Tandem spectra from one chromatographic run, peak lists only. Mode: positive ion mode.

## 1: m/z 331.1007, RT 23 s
122.0829/45
129.0962/44
157.0615/61
166.0857/54
168.0972/48
169.0583/48
181.0599/43
184.1090/56
185.1284/47
199.1831/48
242.0085/48
285.2797/100
286.1290/46
286.2839/62

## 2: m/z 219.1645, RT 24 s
115.0375/35
125.0605/35
132.1033/36
144.1269/34
158.0581/36
158.0983/38
173.0770/33
173.1268/50
175.0855/38
199.0597/35
201.1178/41
202.0808/40
217.1044/100
217.1579/34

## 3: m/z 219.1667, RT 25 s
84.9141/34
109.0955/37
131.0000/46
132.1024/100
158.1135/43
171.1453/38
176.1211/45
177.1190/41
183.0982/41
191.0205/44
200.0269/36
217.1013/100
217.1494/41
217.1904/45

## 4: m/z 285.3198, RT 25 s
91.0524/80
98.1052/73
109.1017/86
111.1146/80
112.0479/75
138.1183/82
182.0818/71
187.1677/77
192.9505/96
215.1950/86
219.0184/91
243.2271/100
257.2463/73
258.1375/75

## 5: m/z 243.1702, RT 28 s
130.8998/77
173.9658/100
181.0763/80
187.1133/82
197.1302/85
200.9765/85
201.1853/87
203.1376/85
209.0420/83
211.1073/77
212.0741/82
212.0973/75
223.1280/92
237.9799/80

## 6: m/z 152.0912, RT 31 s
107.0598/67
109.0643/75
110.0580/74
119.0178/100
131.9994/74
132.0385/79
133.0119/90
133.0807/82
150.0907/74
150.1359/97

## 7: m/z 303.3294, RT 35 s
94.0443/65
102.0867/67
132.1022/93
137.0327/70
145.1224/63
147.0744/98
173.1319/63
175.0705/100
219.1297/52
228.1764/51
245.0862/62
283.1647/49
285.2779/89
286.2881/56

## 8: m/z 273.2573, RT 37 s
104.0078/29
116.9643/34
130.0950/32
131.9217/26
139.9554/56
142.1201/48
181.0066/39
194.0300/35
200.0268/39
229.0793/48
231.9464/48
253.0884/58
257.2525/100
271.2614/34

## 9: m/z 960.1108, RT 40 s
158.0507/88
180.8940/54
206.0976/56
219.0239/92
227.0746/67
269.1088/63
413.9554/75
529.1723/69
614.8799/86
652.7344/65
671.5106/100
765.5978/77
773.8293/60
828.9253/96

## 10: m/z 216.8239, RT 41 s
111.0096/100
128.9874/85
130.0586/57
159.0931/79
162.0914/70
171.1320/70
183.0603/64
183.0980/81
192.9972/55
198.0894/64
198.9530/83
215.0108/60
215.0866/70
215.1713/72

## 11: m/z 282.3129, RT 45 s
113.1374/72
120.0786/70
121.1066/78
135.1154/73
149.0077/82
180.8995/67
187.1621/83
225.2253/80
226.9518/82
237.0076/65
239.0422/67
264.1183/83
266.2310/78
271.1564/100

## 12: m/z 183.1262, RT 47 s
113.0083/48
121.0716/34
123.0039/40
124.0455/63
129.1140/32
135.0761/39
140.0425/44
141.9567/100
142.0513/38
157.1415/33
161.9624/36
167.1055/33
180.8994/54
181.0719/39

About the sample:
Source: Homo sapiens
Instrument: maXis
Preparation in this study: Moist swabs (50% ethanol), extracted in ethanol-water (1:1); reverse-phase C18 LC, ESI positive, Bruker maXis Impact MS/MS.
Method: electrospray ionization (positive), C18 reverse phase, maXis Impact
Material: skin swab
Clinical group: healthy
Extract: ethanol-water (1:1)
Study: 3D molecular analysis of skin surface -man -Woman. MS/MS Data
